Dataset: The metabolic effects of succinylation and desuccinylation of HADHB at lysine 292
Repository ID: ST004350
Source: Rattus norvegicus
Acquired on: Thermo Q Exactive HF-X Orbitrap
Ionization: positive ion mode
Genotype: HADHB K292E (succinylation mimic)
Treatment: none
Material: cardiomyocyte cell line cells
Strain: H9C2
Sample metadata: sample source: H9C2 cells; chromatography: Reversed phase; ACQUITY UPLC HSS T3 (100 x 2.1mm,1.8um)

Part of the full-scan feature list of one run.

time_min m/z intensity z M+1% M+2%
4.57 153.0771 8.5e5 - - -
4.57 124.0395 7.2e5 - - -
4.58 80.0500 9.9e6 - - -
4.58 171.1496 3.6e6 - - -
4.58 221.1152 2.3e6 - - -
4.58 687.7468 1.3e6 - - -
4.58 225.0424 1.2e6 - - -
4.58 215.1264 9.8e5 - - -
4.59 271.1107 2.3e6 - - -
4.60 95.0499 2.1e6 - - -
4.60 243.1570 2.1e6 - - -
4.60 343.1140 1.6e6 - - -
4.60 114.0554 9.8e5 - - -
4.60 221.1748 9.7e5 - - -
4.60 182.0318 8.2e5 - - -
4.60 612.1815 6.9e5 - - -
4.62 233.1158 2.3e6 - - -
4.62 347.1645 1.7e6 - - -
4.62 172.1697 1.5e6 - - -
4.62 267.1229 1.5e6 - - -
4.62 156.1384 1.2e6 - - -
4.62 295.1108 1.1e6 - - -
4.63 556.2302 2.5e6 - - -
4.63 254.1218 1.9e6 - - -
4.63 318.2999 1.7e6 - - -
4.63 367.2367 1.2e6 - - -
4.63 228.1594 9.9e5 - - -
4.63 516.1834 9.7e5 - - -
4.64 621.5669 2.2e6 - - -
4.64 272.2581 9.6e5 - - -
4.64 229.1433 7.0e5 - - -
4.65 318.1739 4.2e6 - - -
4.65 173.0855 2.2e6 - - -
4.65 209.1173 1.3e6 - - -
4.65 244.1905 1.2e6 - - -
4.65 519.1356 8.7e5 - - -
4.65 212.1436 7.7e5 - - -
4.65 302.1430 6.8e5 - - -
4.67 611.1828 9.5e5 - - -
4.67 138.0915 8.8e5 - - -
4.67 171.1011 7.8e5 - - -
4.67 207.0998 7.1e5 - - -
4.68 793.6965 1.6e6 - - -
4.69 326.1405 1.2e6 - - -
4.69 89.0795 7.2e5 - - -
4.72 176.0702 8.4e6 1 15 -
4.72 181.1221 3.8e6 - - -
4.72 114.0377 2.2e6 - - -
4.72 357.0875 2.2e6 - - -
4.72 253.1425 1.5e6 - - -
4.73 232.1009 2.0e6 - - -
4.73 352.1310 1.0e6 - - -
4.73 269.1746 9.7e5 - - -
4.74 177.1270 3.1e6 - - -
4.74 281.1374 2.4e6 - - -
4.74 295.1516 1.3e6 - - -
4.74 106.0656 7.0e5 - - -
4.75 933.4098 3.2e6 - - -
4.75 881.6045 1.9e6 - - -
4.75 462.2272 1.3e6 - - -
4.75 519.1357 9.6e5 - - -
4.75 95.0691 6.9e5 - - -
4.77 242.1749 2.4e6 - - -
4.77 356.1901 1.3e6 - - -
4.77 147.0805 9.1e5 - - -
4.77 93.1408 7.4e5 - - -
4.77 374.2104 7.0e5 - - -
4.78 397.1799 2.1e6 - - -
4.78 354.1380 1.4e6 - - -
4.78 239.1986 9.6e5 - - -
4.78 933.4678 8.6e5 - - -
4.78 325.1624 8.2e5 - - -
4.78 293.1722 6.9e5 - - -
4.78 164.0424 6.9e5 - - -
4.78 123.0497 6.7e5 - - -
4.79 286.0925 2.3e6 - - -
4.79 710.0791 1.3e6 - - -
4.79 325.1996 7.4e5 - - -
4.79 164.0668 7.3e5 - - -
4.80 138.0915 9.0e5 - - -
4.82 252.1567 7.5e6 - - -
4.82 184.1694 6.0e6 - - -
4.82 166.1587 2.9e6 - - -
4.82 149.1324 1.9e6 - - -
4.82 157.1222 1.4e6 - - -
4.82 274.2013 1.2e6 - - -
4.82 167.1433 8.3e5 - - -
4.82 213.1101 7.6e5 - - -
4.82 111.5413 7.0e5 - - -
4.83 933.1617 1.9e6 - - -
4.83 133.1015 1.6e6 - - -
4.83 118.0473 1.3e6 - - -
4.83 342.1365 1.0e6 - - -
4.83 111.0441 6.8e5 - - -
4.84 261.1266 5.9e6 - - -
4.84 95.0498 3.0e6 - - -
4.84 141.0913 2.6e6 - - -
4.84 880.7200 1.2e6 - - -
4.84 175.0967 1.0e6 - - -
4.85 367.1313 9.4e6 1 21 -
4.85 835.4229 2.1e6 - - -
4.85 115.0948 8.9e5 - - -
4.85 229.1440 6.6e5 - - -
4.87 80.0500 9.8e6 - - -
4.87 244.1901 1.1e6 - - -
4.87 113.0964 8.8e5 - - -
4.88 272.1848 2.1e6 - - -
4.88 164.0426 7.4e5 - - -
4.89 364.1209 1.2e6 - - -
4.89 348.0703 6.6e5 - - -
4.90 881.5488 4.7e6 - - -
4.90 297.1374 1.6e6 - - -
4.90 249.1471 1.6e6 - - -
4.90 227.1634 1.2e6 - - -
4.90 251.0002 7.3e5 - - -
4.91 232.1369 7.6e6 1 15 -
4.91 188.1640 6.6e6 - - -
4.91 257.2223 4.7e6 - - -
4.91 181.1585 2.8e6 - - -
4.91 200.1642 1.8e6 - - -
4.91 240.1959 1.3e6 - - -
4.91 516.1834 9.6e5 - - -
4.91 155.9742 8.0e5 - - -
4.91 218.9846 7.9e5 - - -
4.91 576.2959 7.6e5 - - -
4.91 153.9931 7.0e5 - - -
4.91 178.1228 6.6e5 - - -
4.93 209.1321 6.2e6 1 16 -
4.93 198.1856 5.0e6 - - -
4.93 238.1773 3.7e6 - - -
4.93 163.1478 1.9e6 - - -
4.93 396.1474 1.9e6 - - -
4.93 226.1591 1.1e6 - - -
4.94 139.0177 6.5e6 - - -
4.94 558.2497 5.8e6 - - -
4.94 526.2233 1.6e6 - - -
4.94 339.1736 1.4e6 - - -
4.94 357.1844 1.3e6 - - -
4.94 297.1677 9.7e5 - - -
4.94 163.1120 8.0e5 - - -
4.94 213.9827 7.9e5 - - -
4.94 130.5335 7.4e5 - - -
4.95 340.1581 7.0e6 - - -
4.95 202.2162 2.5e6 - - -
4.95 560.2449 1.9e6 - - -
4.95 111.5413 1.0e6 - - -
4.95 761.5932 8.3e5 - - -
4.95 734.5603 8.2e5 - - -
4.95 103.0588 7.4e5 - - -
4.96 180.1023 1.7e6 - - -
4.96 256.2640 6.9e5 - - -
4.98 332.1889 4.1e6 - - -
4.98 290.2685 3.9e6 1 19 -
4.98 89.0088 7.5e5 - - -
4.99 159.1169 8.8e6 1 14 -
4.99 181.0281 8.7e6 - - -
4.99 109.5217 4.3e6 - - -
4.99 197.1535 2.1e6 - - -
4.99 117.0703 1.2e6 - - -
4.99 115.9645 7.8e5 - - -
5.00 361.1783 2.8e6 - - -
5.00 252.1053 2.6e6 - - -
5.00 199.1326 1.9e6 - - -
5.00 215.1639 1.1e6 - - -
5.00 612.1816 9.6e5 - - -
5.00 684.1981 8.5e5 - - -
5.01 262.2371 3.4e6 - - -
5.01 153.1276 3.1e6 - - -
5.01 241.1783 1.6e6 - - -
5.01 729.3943 1.2e6 3 116 -
5.01 131.0856 7.4e5 - - -
5.01 152.9948 7.0e5 - - -
5.03 258.1704 1.9e6 - - -
5.03 263.1258 9.8e5 - - -
5.04 933.5770 2.2e6 - - -
5.04 242.1748 1.6e6 - - -
5.04 171.1377 1.3e6 - - -
5.04 224.1643 9.8e5 - - -
5.04 120.1021 7.6e5 - - -
5.05 588.2570 2.9e6 - - -
5.05 211.1333 2.6e6 - - -
5.05 135.0809 2.4e6 - - -
5.05 193.1224 1.9e6 - - -
5.05 219.1225 1.7e6 - - -
5.05 258.2062 1.5e6 - - -
5.05 104.0306 1.1e6 - - -
5.05 621.5645 9.0e5 - - -
5.05 280.1358 6.7e5 - - -
5.06 145.0649 8.9e6 - - -
5.06 163.0751 6.5e6 - - -
5.06 318.1738 3.4e6 - - -
5.06 359.2369 2.8e6 - - -
5.06 135.1171 1.6e6 - - -
5.06 228.1596 1.2e6 - - -
5.06 328.1762 1.2e6 - - -
5.06 476.2411 1.0e6 - - -
5.06 251.1262 9.8e5 - - -
5.06 244.2270 9.7e5 - - -
5.06 240.1227 8.5e5 - - -
5.06 150.0917 7.6e5 - - -
5.08 167.9933 2.7e6 - - -
5.08 835.1532 2.1e6 - - -
5.08 229.1440 2.1e6 - - -
5.08 83.0666 1.2e6 - - -
5.08 183.9884 1.2e6 - - -
5.08 141.1274 8.1e5 - - -
5.09 709.9355 1.2e6 - - -
5.09 710.0781 1.1e6 - - -
5.09 98.0606 8.3e5 - - -
5.09 89.0796 7.5e5 - - -
5.10 269.1565 5.0e6 - - -
5.10 300.2903 4.2e6 1 22 -
5.10 236.1493 3.4e6 - - -
5.10 206.1358 2.6e6 - - -
5.10 492.2360 1.6e6 - - -
5.10 350.1596 1.4e6 - - -
5.10 835.3183 1.3e6 - - -
5.10 194.6166 1.2e6 - - -
5.10 786.6062 1.0e6 - - -
5.10 191.1053 8.2e5 - - -
5.10 244.2063 8.1e5 - - -
5.10 257.0785 8.0e5 - - -
5.10 282.2793 7.4e5 - - -
5.10 276.1789 7.1e5 - - -
5.11 347.1641 5.6e6 1 18 -
5.11 119.0859 4.6e6 - - -
5.11 526.2575 3.8e6 - - -
5.11 636.2779 3.2e6 - - -
5.11 411.2627 1.7e6 - - -
5.11 136.0757 7.5e5 - - -
5.11 75.0577 7.2e5 - - -
5.11 233.1751 7.2e5 - - -
5.13 133.0327 1.0e6 - - -
5.14 109.1016 6.8e6 - - -
5.14 295.1107 5.0e6 - - -
5.14 352.1228 1.3e6 - - -
5.14 217.9794 8.7e5 - - -
5.15 219.1745 2.5e6 - - -
5.15 295.1913 1.2e6 - - -
5.15 313.2358 9.3e5 - - -
5.15 79.9905 8.4e5 - - -
5.15 335.2785 8.0e5 - - -
5.15 274.0918 7.6e5 - - -
5.15 286.2016 7.2e5 - - -
5.15 182.0322 6.8e5 - - -
5.16 337.1903 3.0e6 - - -
5.16 255.1582 2.5e6 - - -
5.16 237.1478 2.4e6 - - -
5.16 516.2928 2.2e6 - - -
5.16 510.1934 1.6e6 - - -
5.16 294.1882 1.1e6 - - -
5.16 272.1849 1.1e6 - - -
5.16 381.2542 8.7e5 - - -
5.16 265.1072 8.3e5 - - -
5.16 95.0690 7.2e5 - - -
5.16 83.0862 6.7e5 - - -
5.18 163.1477 5.0e6 - - -
5.18 181.1587 4.0e6 - - -
5.18 245.1743 3.5e6 - - -
5.18 209.1533 3.2e6 - - -
5.18 277.1417 2.5e6 - - -
5.18 208.1693 2.2e6 - - -
5.18 138.1281 2.1e6 - - -
5.18 219.1380 1.7e6 - - -
5.18 173.1325 1.6e6 - - -
5.18 183.1014 1.4e6 - - -
5.18 111.0441 1.0e6 - - -
5.18 131.0856 9.5e5 - - -
5.18 149.0962 8.6e5 - - -
5.18 151.0618 8.1e5 - - -
5.18 203.1433 7.8e5 - - -
5.18 96.0449 7.5e5 - - -
5.18 130.5333 7.0e5 - - -
5.19 227.1650 2.8e6 - - -
5.19 124.1121 2.3e6 - - -
5.19 191.1429 1.4e6 - - -
5.19 156.1385 1.2e6 - - -
5.19 341.1366 1.2e6 - - -
5.19 225.1485 1.0e6 - - -
5.19 121.0234 8.6e5 - - -
5.19 101.0715 8.5e5 - - -
5.19 308.2791 7.9e5 - - -
5.19 81.0535 7.7e5 - - -
5.19 303.1604 7.7e5 - - -
5.19 102.0666 7.5e5 - - -
5.19 106.0503 7.0e5 - - -
5.19 137.5297 7.0e5 - - -
5.20 123.0806 9.2e6 1 7 -
5.20 338.1433 4.8e6 - - -
5.20 188.1072 2.8e6 - - -
5.20 295.0209 2.5e6 - - -
5.20 174.0918 1.8e6 - - -
5.20 295.1516 9.6e5 - - -
5.20 146.9804 9.4e5 - - -
5.20 759.5666 9.4e5 - - -
5.20 136.1123 8.7e5 - - -
5.20 124.0395 6.8e5 - - -
5.20 310.1647 6.6e5 - - -
5.21 592.2202 1.4e6 - - -
5.21 236.9568 1.2e6 - - -
5.21 298.2734 1.2e6 - - -
5.21 309.1266 9.9e5 - - -
5.21 563.9124 9.4e5 - - -
5.21 284.9720 9.4e5 - - -
5.21 215.1266 9.2e5 - - -
5.21 147.0804 8.8e5 - - -
5.21 111.5413 7.7e5 - - -
5.21 83.0500 7.2e5 - - -
5.23 223.0636 7.7e5 - - -
5.23 724.5234 7.6e5 - - -
5.23 93.1408 7.6e5 - - -
5.23 171.1016 6.9e5 - - -
5.23 307.5103 6.7e5 - - -
5.24 235.1310 4.7e6 - - -
5.24 216.1598 4.1e6 - - -
5.24 452.1898 3.6e6 1 19 -
5.24 260.1682 2.7e6 - - -
5.24 293.1723 1.1e6 - - -
5.24 258.2062 1.1e6 - - -
5.24 286.2018 9.9e5 - - -
5.24 209.1175 8.5e5 - - -
5.24 175.1115 8.0e5 - - -
5.25 230.1752 6.5e6 - - -
5.25 213.1490 5.2e6 1 13 -
5.25 137.0961 3.2e6 - - -
5.25 195.0647 2.7e6 - - -
5.25 280.1363 1.3e6 - - -
5.25 731.5999 1.2e6 - - -
5.25 429.1876 9.4e5 - - -
5.25 260.2583 8.4e5 - - -
5.26 560.2447 7.1e6 1 29 -
5.26 281.1375 1.1e6 - - -
5.29 232.1902 6.5e6 - - -
5.29 219.1013 5.8e6 - - -
5.29 253.1619 1.5e6 - - -
5.29 165.1276 9.9e5 - - -
5.30 340.1950 8.1e6 1 25 -
5.30 230.2108 6.6e6 - - -
5.30 346.2041 2.2e6 - - -
5.30 184.1695 1.5e6 - - -
5.30 807.4976 1.5e6 - - -
5.30 151.0757 7.8e5 - - -
5.30 690.4265 7.3e5 - - -
5.31 180.1021 1.9e6 - - -
5.31 277.1273 1.6e6 - - -
5.31 763.7315 1.3e6 - - -
5.31 818.6362 1.3e6 - - -
5.33 137.1323 3.4e6 - - -
5.33 155.1430 2.2e6 - - -
5.33 763.4808 1.1e6 - - -
5.34 151.1483 1.6e6 - - -
5.34 169.1589 1.2e6 - - -
5.35 292.1535 8.5e6 1 15 -
5.35 214.1804 4.2e6 - - -
5.35 302.3062 2.5e6 - - -
5.35 147.0806 1.7e6 - - -
5.35 375.1942 1.3e6 - - -
5.35 233.6572 1.3e6 - - -
5.35 774.6081 1.0e6 - - -
5.37 524.2074 6.1e6 1 23 -
5.37 241.1430 9.8e5 - - -
5.37 272.2220 8.2e5 - - -
5.37 229.1254 8.1e5 - - -
5.38 425.2784 7.2e6 1 36 -
5.38 261.1122 4.3e6 - - -
5.38 284.9601 2.0e6 - - -
5.38 286.9589 1.8e6 - - -
5.38 275.1275 1.6e6 - - -
5.38 293.1377 1.2e6 - - -
5.38 253.1440 1.1e6 - - -
5.38 313.1945 9.7e5 - - -
5.39 80.0500 9.5e6 - - -
5.39 348.3112 6.0e6 1 20 -
5.39 256.1912 3.2e6 - - -
5.39 490.2588 3.0e6 - - -
5.39 306.1696 2.6e6 - - -
5.39 238.1792 2.3e6 - - -
5.39 275.1415 1.6e6 - - -
5.39 428.0362 6.8e5 - - -
5.39 265.1430 6.6e5 - - -
5.40 396.1484 3.4e6 - - -
5.40 267.1599 2.7e6 - - -
5.40 301.0101 1.8e6 - - -
5.40 332.1886 1.7e6 - - -
5.40 243.2075 1.1e6 - - -
5.40 217.1592 6.6e5 - - -
5.41 145.0648 6.3e6 - - -
5.41 135.0809 4.5e6 - - -
5.41 133.0652 3.4e6 - - -
5.41 105.0703 2.8e6 - - -
5.41 233.1178 2.1e6 - - -
5.41 439.2607 1.1e6 - - -
5.41 337.1984 8.0e5 - - -
5.41 113.9641 6.9e5 - - -
5.43 219.1013 4.3e6 - - -
5.43 183.1382 1.0e6 - - -
5.43 198.0974 7.6e5 - - -
5.43 165.0912 6.8e5 - - -
5.44 177.1270 4.4e6 - - -
5.44 239.1648 2.6e6 - - -
